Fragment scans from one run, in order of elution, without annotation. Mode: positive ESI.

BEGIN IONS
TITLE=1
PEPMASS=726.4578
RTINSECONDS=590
685.4306 100
686.4332 45
687.4364 11
688.4420 1
703.4411 1
726.4580 2
END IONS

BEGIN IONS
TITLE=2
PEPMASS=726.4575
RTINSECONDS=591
685.4334 100
686.4367 43
687.4407 11
688.4454 1
703.4417 1
726.4584 1
END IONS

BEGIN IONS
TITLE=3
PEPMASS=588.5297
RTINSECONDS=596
135.0076 9
193.0424 7
200.9534 11
204.9196 5
216.9303 5
321.8824 6
585.4505 6
588.5258 100
END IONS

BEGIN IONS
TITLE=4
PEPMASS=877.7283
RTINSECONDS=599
146.9805 33
158.9629 14
200.9493 12
226.9503 15
242.8455 7
270.9792 9
274.9723 6
313.2746 6
315.0092 6
336.9183 9
404.9146 7
575.4993 21
576.5089 19
597.4832 24
598.5016 10
599.4855 8
601.5100 12
621.4752 7
623.4781 19
624.4756 9
624.5106 14
625.5114 16
685.4186 7
747.4811 10
747.5192 12
748.3909 7
748.4263 7
748.5045 18
749.5123 9
806.5075 11
806.5768 23
807.5610 17
810.5278 8
812.5067 9
814.5268 6
877.7306 100
END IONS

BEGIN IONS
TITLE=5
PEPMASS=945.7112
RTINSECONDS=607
95.0836 8
146.9530 11
146.9802 19
167.9837 10
200.9497 9
226.8848 8
226.9544 19
228.9538 7
268.9470 5
306.8843 6
404.8900 7
575.4628 5
575.5176 7
576.4969 7
597.4824 7
599.5165 7
621.4791 9
623.4980 8
747.4470 8
747.4879 16
748.4934 13
748.5394 6
806.5094 9
806.5701 16
807.5683 9
808.5453 8
814.5443 6
877.5873 14
877.7292 100
878.5899 9
878.7307 59
879.7228 9
879.7534 12
881.7529 19
882.7322 10
943.7518 8
END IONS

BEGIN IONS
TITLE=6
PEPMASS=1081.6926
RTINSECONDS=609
158.9643 47
216.9261 4
226.9506 100
270.9713 4
270.9935 4
421.2297 4
478.8351 4
742.4764 4
747.4586 4
806.5309 12
806.5774 9
807.5114 6
807.5673 10
808.5833 4
812.5279 4
877.7310 6
878.7282 5
879.7220 5
881.6832 4
1010.6725 4
1010.7067 4
1011.7427 7
END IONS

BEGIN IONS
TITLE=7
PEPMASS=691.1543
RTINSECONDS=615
158.9404 4
158.9769 6
216.8858 5
216.9252 10
226.9534 11
294.8729 4
300.0626 4
363.0078 4
687.4398 8
689.0216 4
689.1572 100
691.1579 64
END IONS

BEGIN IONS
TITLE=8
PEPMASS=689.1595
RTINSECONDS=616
167.0576 2
169.0405 2
225.0427 5
227.0438 2
239.0925 6
240.0911 2
241.0885 4
285.0119 2
286.0089 1
299.0630 2
300.0644 2
301.0641 2
341.0202 2
342.9879 2
355.0203 1
355.0720 2
356.0731 4
357.0700 4
358.9500 2
359.0227 7
359.9993 2
360.0300 3
361.0291 8
362.0128 2
363.0391 2
420.9854 1
422.9549 1
429.1015 3
430.0723 1
431.0858 4
685.3510 2
685.4270 11
686.4429 18
687.4288 5
687.5513 2
689.1584 100
END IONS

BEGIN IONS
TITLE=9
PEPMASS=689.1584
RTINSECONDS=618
149.0440 3
150.0769 3
167.0550 7
168.0581 3
169.0532 3
225.0459 8
226.9446 5
227.0318 3
239.0929 7
240.0889 6
241.1006 3
243.0900 3
285.0083 3
287.0017 4
299.0542 5
301.0533 5
355.0025 3
355.0774 2
356.0752 3
357.0585 3
358.9604 3
359.0140 8
360.0272 7
361.0209 15
362.0327 5
429.0873 4
431.0875 9
432.0751 2
618.5300 3
685.3494 4
685.4396 20
686.4393 21
686.6088 3
687.3743 6
687.4304 11
689.1617 100
END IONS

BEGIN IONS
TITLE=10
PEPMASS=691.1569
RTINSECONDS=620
134.9991 5
158.9657 7
168.0406 5
200.9442 6
216.9175 17
226.9194 8
226.9490 16
261.9776 5
299.0633 7
359.0300 7
361.0248 6
687.4581 6
688.4386 5
689.0556 14
689.1542 100
691.1575 74
END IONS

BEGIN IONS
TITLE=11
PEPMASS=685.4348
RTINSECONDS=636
138.0115 4
158.9638 5
167.0207 4
207.0382 4
259.1096 4
262.9427 4
270.9763 5
616.5009 7
616.5676 17
617.5087 6
617.5626 14
683.4523 4
683.5911 4
685.4299 100
END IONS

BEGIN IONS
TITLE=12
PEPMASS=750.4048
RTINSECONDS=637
135.0024 10
146.9825 3
184.0687 4
184.8474 3
185.1306 4
200.9402 3
270.9697 6
571.4634 4
616.5057 5
616.5693 6
617.5775 4
686.6456 6
693.3488 7
709.2391 6
709.3815 100
710.2144 5
710.2946 11
710.3844 56
711.3759 42
712.3813 21
713.4008 3
750.3961 5
END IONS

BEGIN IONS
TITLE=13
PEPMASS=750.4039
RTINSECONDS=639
107.9731 4
135.0000 10
158.9646 4
184.0723 11
185.0806 4
200.9555 5
202.9412 3
226.9513 8
270.9765 4
287.9505 3
616.5724 4
617.5376 4
686.6370 5
693.3467 5
709.1213 5
709.2451 11
709.3821 100
710.1301 4
710.1922 3
710.3256 18
710.3768 38
711.2560 8
711.3853 37
712.3932 11
713.3801 3
END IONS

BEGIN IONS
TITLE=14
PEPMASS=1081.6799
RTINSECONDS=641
146.9766 4
158.9617 37
218.9179 3
226.8871 6
226.9514 100
270.9810 7
748.4690 4
781.5393 5
806.5132 7
806.5752 20
807.4182 4
807.5103 3
807.5557 7
877.6737 4
877.7342 6
878.7310 7
961.3161 3
1079.2489 4
END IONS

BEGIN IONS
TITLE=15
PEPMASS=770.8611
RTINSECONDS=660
146.9856 26
158.9644 16
164.0027 5
184.0277 5
184.0758 47
226.9524 100
290.9181 5
294.9425 12
362.8931 8
362.9281 35
409.1734 5
430.9117 10
564.5007 6
585.5041 7
586.4890 6
629.5482 8
710.4471 7
768.5168 7
END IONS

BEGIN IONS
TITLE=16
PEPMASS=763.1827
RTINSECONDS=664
164.0115 3
167.0574 9
168.0626 4
184.0714 14
185.0688 3
186.0760 3
216.8835 3
216.9183 8
222.0663 3
223.0662 3
226.9542 13
239.0928 3
242.0909 2
270.9724 2
281.0540 3
285.0066 6
299.0557 10
300.0282 3
300.0623 14
301.0636 9
328.9386 3
345.9603 3
355.0531 2
356.0640 3
357.0665 4
359.0140 4
360.0035 3
360.9973 6
415.0132 4
416.0341 4
603.5346 4
625.4942 4
723.4835 3
763.1738 100
END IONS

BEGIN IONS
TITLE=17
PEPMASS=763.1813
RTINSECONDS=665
120.9701 6
135.0042 8
158.9501 3
158.9632 4
164.0050 3
167.0530 11
184.0703 10
216.9249 3
226.0519 3
226.9462 6
239.0955 5
244.9863 3
270.9745 3
281.0463 3
285.0067 3
299.0584 10
300.0019 3
300.0651 9
301.0593 7
302.0533 4
343.0168 4
344.9796 3
355.0772 3
356.0799 3
357.0359 3
359.0182 6
360.0043 3
361.0244 10
362.0066 3
417.0225 3
417.0500 4
419.0345 3
429.0938 3
625.5200 7
630.5900 3
763.1785 100
END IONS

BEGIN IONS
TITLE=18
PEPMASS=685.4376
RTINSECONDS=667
226.9654 7
280.9432 4
619.5229 5
685.4316 100
END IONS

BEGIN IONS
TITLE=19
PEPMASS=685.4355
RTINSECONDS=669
158.9718 6
268.9779 4
317.1850 6
683.5342 4
685.4360 100
END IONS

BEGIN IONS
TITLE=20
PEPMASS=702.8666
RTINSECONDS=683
135.0026 4
158.9687 23
159.9628 3
162.0454 3
184.0724 14
226.9064 10
226.9481 100
227.9423 6
294.9239 3
362.9235 6
432.0542 3
700.6689 3
END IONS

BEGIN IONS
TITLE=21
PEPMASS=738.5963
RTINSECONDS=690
158.9657 9
175.0300 6
226.9501 12
265.8680 5
270.9690 14
670.6155 100
671.6198 27
672.5225 6
672.6191 24
END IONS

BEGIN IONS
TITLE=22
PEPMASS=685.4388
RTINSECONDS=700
226.9508 6
343.2222 5
685.4395 100
END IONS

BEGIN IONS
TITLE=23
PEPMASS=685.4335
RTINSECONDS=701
225.0495 6
226.9583 5
685.4332 100
END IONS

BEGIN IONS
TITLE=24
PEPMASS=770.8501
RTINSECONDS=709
120.9596 3
146.9816 11
158.9667 14
164.0124 3
164.9899 5
184.0756 23
226.9500 100
227.9622 3
292.9609 5
294.9071 6
294.9399 9
337.9985 3
362.8721 5
362.9245 13
430.9028 6
498.9043 4
563.4740 3
564.4443 4
604.5523 4
700.6535 3
700.6871 4
768.5773 3
END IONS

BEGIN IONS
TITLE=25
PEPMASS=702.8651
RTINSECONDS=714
158.9623 29
184.0368 4
184.0788 20
226.8830 3
226.9497 100
227.9422 3
294.8770 4
294.9378 9
362.8920 3
362.9278 10
363.8925 4
430.9129 4
497.0071 3
699.6293 4
700.6360 7
END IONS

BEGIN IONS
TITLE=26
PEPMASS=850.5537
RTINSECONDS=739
146.9818 100
147.9846 6
158.9638 4
164.9964 5
184.0749 5
226.9493 27
306.8614 4
306.8917 5
310.9221 9
362.9291 6
378.9167 16
514.8936 9
577.5132 27
578.4633 5
578.5209 16
597.4417 6
597.4821 12
599.4420 15
599.4957 49
600.5039 31
601.5182 8
721.4584 7
722.4893 7
723.4042 11
723.4916 51
724.4976 23
725.4976 10
780.5516 22
781.5657 15
782.4296 7
782.5712 85
783.4284 5
783.5672 46
784.4824 5
784.5450 10
784.5784 10
END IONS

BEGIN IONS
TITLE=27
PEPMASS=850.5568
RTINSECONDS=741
95.0813 6
146.9813 92
147.0093 5
147.9785 5
164.9908 11
200.9558 6
226.9545 21
242.9426 9
280.9101 6
282.8864 5
304.9149 6
336.9323 5
378.9068 6
504.3383 7
577.3701 5
577.5059 14
578.5170 13
597.4407 5
597.4868 6
599.4185 5
599.4970 35
600.5084 20
668.6309 5
721.4915 5
723.3988 8
723.4912 40
724.4966 27
726.4888 7
780.5598 8
781.5037 7
781.5455 5
782.5668 100
783.5450 25
783.5790 36
784.5547 10
806.5492 6
END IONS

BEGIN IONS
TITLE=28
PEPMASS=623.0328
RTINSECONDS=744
204.9768 4
206.9800 4
247.9263 5
248.9780 6
269.9368 5
274.9285 4
287.9456 5
289.9455 10
290.9191 4
292.9222 6
329.9628 6
331.9543 13
333.9464 5
349.9516 4
351.9649 10
371.9709 5
373.9664 6
391.9860 4
393.9691 18
411.9881 4
413.9726 18
415.9716 12
416.9562 5
455.9864 30
457.9824 5
475.9917 19
477.9893 43
478.9655 5
479.0051 4
539.9003 4
540.0042 100
541.0068 10
557.9412 6
558.0134 37
559.0240 4
623.0298 77
END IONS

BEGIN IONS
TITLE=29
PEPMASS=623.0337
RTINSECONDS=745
125.9932 6
186.9643 3
269.9354 4
274.9333 3
287.9418 3
289.9439 6
290.9290 4
291.9355 3
309.9466 5
310.9359 4
329.9632 4
331.9531 14
333.9436 9
351.9643 8
353.9541 7
373.9668 8
391.9668 4
393.9674 28
395.9674 4
413.9786 9
415.9652 17
416.9533 5
455.9872 20
457.9814 7
475.9971 20
477.9876 46
478.9879 6
494.0147 3
539.8886 5
540.0062 96
541.0195 11
557.9350 4
558.0192 25
559.0165 6
623.0340 100
END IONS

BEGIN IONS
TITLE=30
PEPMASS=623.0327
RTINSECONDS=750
125.9921 3
245.9396 5
274.9284 4
287.9482 4
289.9429 6
290.9289 3
291.9418 4
311.9395 4
329.9599 4
331.9549 12
332.9412 3
333.9515 4
351.9424 5
353.9501 4
373.9630 4
393.9698 23
395.9702 3
413.9784 15
415.9340 4
415.9751 14
455.9842 16
456.9826 4
457.9753 4
475.9917 24
477.9913 33
478.9830 4
539.9009 5
540.0070 100
541.0027 10
558.0118 24
559.0177 5
623.0309 82
END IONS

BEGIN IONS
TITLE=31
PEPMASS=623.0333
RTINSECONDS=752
125.9899 4
204.9713 5
245.9372 3
247.9256 3
267.9404 3
269.9346 5
274.9372 5
287.9544 4
289.9413 11
290.9257 6
329.9591 7
331.9571 10
333.9557 3
351.9593 10
352.0155 3
353.9537 6
373.9633 4
391.9711 5
393.9688 26
394.9696 3
395.9659 5
413.9724 16
415.9706 12
416.9607 4
455.9855 17
457.9807 6
475.9940 20
477.9881 35
478.9768 5
540.0045 99
541.0095 14
558.0148 39
559.0213 3
623.0329 100
END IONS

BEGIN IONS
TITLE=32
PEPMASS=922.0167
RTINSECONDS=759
221.1778 6
301.1245 10
622.0266 7
639.8493 6
673.7916 6
790.0214 11
922.0167 100
END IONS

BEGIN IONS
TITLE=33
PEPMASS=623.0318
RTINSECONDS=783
125.9919 3
245.9375 4
269.9367 5
287.9452 6
289.9417 8
290.9243 5
291.9366 5
292.9220 4
309.9495 4
329.9576 5
331.9526 17
333.9468 4
351.9587 12
352.9457 4
353.9537 5
373.9633 5
391.9742 4
393.9690 23
395.9652 7
411.9762 3
413.9753 13
415.9741 14
455.9880 24
457.9825 9
475.9931 23
477.9881 39
478.9875 5
540.0051 100
541.0090 12
558.0164 34
559.0170 4
623.0298 92
END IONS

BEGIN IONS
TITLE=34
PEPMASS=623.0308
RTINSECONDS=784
125.9904 4
204.9731 3
245.9407 4
247.9313 3
269.9397 5
274.9361 3
287.9448 3
288.9317 3
289.9424 8
290.9289 5
291.9414 5
311.9487 3
329.9602 3
331.9546 13
333.9460 5
349.9695 3
351.9616 10
353.9535 5
373.9614 6
391.9747 4
393.9677 22
395.9641 4
413.9758 15
415.9707 15
416.9604 4
455.9873 19
457.9868 6
475.9915 25
477.9883 36
478.9920 4
540.0073 100
541.0081 12
542.0137 3
558.0166 34
559.0330 3
623.0323 91
END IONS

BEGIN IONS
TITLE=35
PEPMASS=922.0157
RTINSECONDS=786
301.1463 5
302.0800 7
341.9297 6
622.0497 6
922.0114 100
END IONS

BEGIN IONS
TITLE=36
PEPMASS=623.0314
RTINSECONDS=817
125.9942 4
204.9745 4
247.9343 3
267.9413 3
269.9355 4
274.9300 3
287.9445 3
289.9440 7
290.9287 4
291.9374 5
311.9473 5
329.9556 4
331.9531 12
351.9589 9
353.9541 6
371.9670 4
373.9679 5
393.9698 23
395.9688 5
411.9788 5
413.9757 17
415.9727 13
455.9893 23
457.9853 7
475.9933 25
477.9903 41
478.9851 6
494.0060 4
540.0076 100
541.0073 13
558.0174 31
559.0103 3
623.0320 86
END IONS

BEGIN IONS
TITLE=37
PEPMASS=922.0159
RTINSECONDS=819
762.9756 4
790.0063 5
922.0157 100
END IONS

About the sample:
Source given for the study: animalia
Instrument: maXis
Preparation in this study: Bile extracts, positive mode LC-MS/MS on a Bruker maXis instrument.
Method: positive mode LC-MS/MS, maXis
Material: bile
Dataset: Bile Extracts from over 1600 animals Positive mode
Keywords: Bile Acids, Animals, Bile Salts
Accession: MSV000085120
